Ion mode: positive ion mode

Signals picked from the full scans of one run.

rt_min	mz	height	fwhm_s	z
0.65	130.967	5.2e1	10	-
0.65	114.969	1.8e1	8	-
0.69	301.896	4.2e1	4	-
0.69	445.832	3.4e1	4	-
0.70	384.927	6.6e1	3	-
0.70	270.947	5.3e1	2	-
0.70	383.928	5.0e1	3	-
0.70	702.785	4.3e1	2	-
0.70	130.023	3.5e1	3	-
0.70	133.000	3.4e1	4	-
0.70	442.871	3.0e1	3	-
0.70	105.004	2.9e1	4	-
0.70	152.037	2.5e1	3	-
0.70	497.909	2.2e1	2	-
0.70	110.264	2.2e1	3	-
0.70	612.880	1.8e1	3	-
0.70	399.832	1.5e1	4	-
0.70	228.969	1.4e1	3	-
0.71	117.946	6.1e1	4	-
0.71	215.912	5.6e1	3	-
0.71	415.874	4.9e1	4	-
0.71	482.851	1.9e1	3	-
0.72	115.990	2.7e1	3	-
0.72	151.950	2.0e1	4	-
0.72	328.891	1.8e1	3	-
0.72	294.884	1.3e1	5	-
0.73	100.025	4.9e1	4	-
0.73	128.950	1.4e1	3	-
0.74	149.951	4.0e1	4	-
0.77	997.530	6.1e1	3	-
0.77	762.662	4.7e1	4	-
0.77	1375.371	3.0e1	3	-
0.77	1326.383	3.0e1	3	-
0.78	1047.497	6.6e1	4	-
0.78	1049.489	6.5e1	3	-
0.78	1207.419	6.1e1	2	-
0.78	955.541	6.0e1	4	-
0.78	1123.470	5.4e1	3	-
0.78	1174.428	5.1e1	3	-
0.78	913.556	4.7e1	3	-
0.78	1217.423	4.5e1	3	-
0.78	1366.363	4.1e1	3	-
0.78	1410.343	3.2e1	4	-
0.79	1168.436	5.9e1	3	-
0.79	1224.379	5.7e1	3	-
0.79	1386.332	5.6e1	3	-
0.79	1302.374	5.5e1	3	-
0.79	1382.336	5.1e1	3	-
0.79	210.883	5.0e1	3	-
0.79	866.595	4.3e1	3	-
0.79	1522.278	2.4e1	3	-
0.79	1342.372	3.7e1	3	-
0.79	1177.446	3.1e1	4	-
0.79	1305.354	2.9e1	2	-
0.80	806.558	5.5e1	3	-
0.83	176.893	4.8e1	3	-
0.83	296.066	4.6e1	2	-
0.84	120.066	4.7e1	4	-
0.84	510.790	2.5e1	3	-
0.85	298.986	6.1e1	4	-
0.87	118.086	4.9e1	3	-
0.87	285.012	1.7e1	4	-
0.88	203.052	2.9e1	4	-
0.88	202.953	2.4e1	3	-
0.89	159.050	3.8e1	3	-
0.92	157.009	2.5e1	4	-
0.93	247.043	4.9e1	7	-
0.93	106.049	2.2e1	6	-
0.94	1408.434	4.9e1	3	-
0.94	883.751	4.9e1	2	-
0.94	115.038	4.3e1	5	-
0.94	448.166	4.1e1	3	-
0.94	577.099	3.8e1	5	-
0.94	344.123	3.2e1	2	-
0.95	277.106	5.8e1	3	-
0.95	414.042	4.3e1	3	-
0.95	189.040	3.7e1	7	-
0.95	541.641	3.6e1	2	-
0.95	112.053	3.5e1	2	-
0.95	294.008	3.3e1	4	-
0.95	134.042	3.2e1	9	-
0.95	143.032	2.2e1	5	-
0.95	129.016	1.2e1	4	-
0.96	673.179	5.8e1	3	-
0.96	836.122	5.2e1	5	-
0.96	777.127	3.2e1	3	-
0.97	495.016	4.4e1	8	-
0.97	805.165	1.5e1	5	-
0.98	531.060	5.3e1	6	-
0.98	494.009	2.0e1	3	-
0.99	553.054	3.3e1	4	-
0.99	874.063	2.6e1	4	-
0.99	499.112	2.5e1	4	-
0.99	219.026	1.2e1	5	-
0.99	652.917	1.1e1	4	-
1.00	177.951	1.2e1	4	-
1.01	127.040	4.0e1	3	-
1.01	368.001	2.4e1	3	-
1.01	291.008	1.5e1	4	-
1.02	286.921	1.3e1	3	-
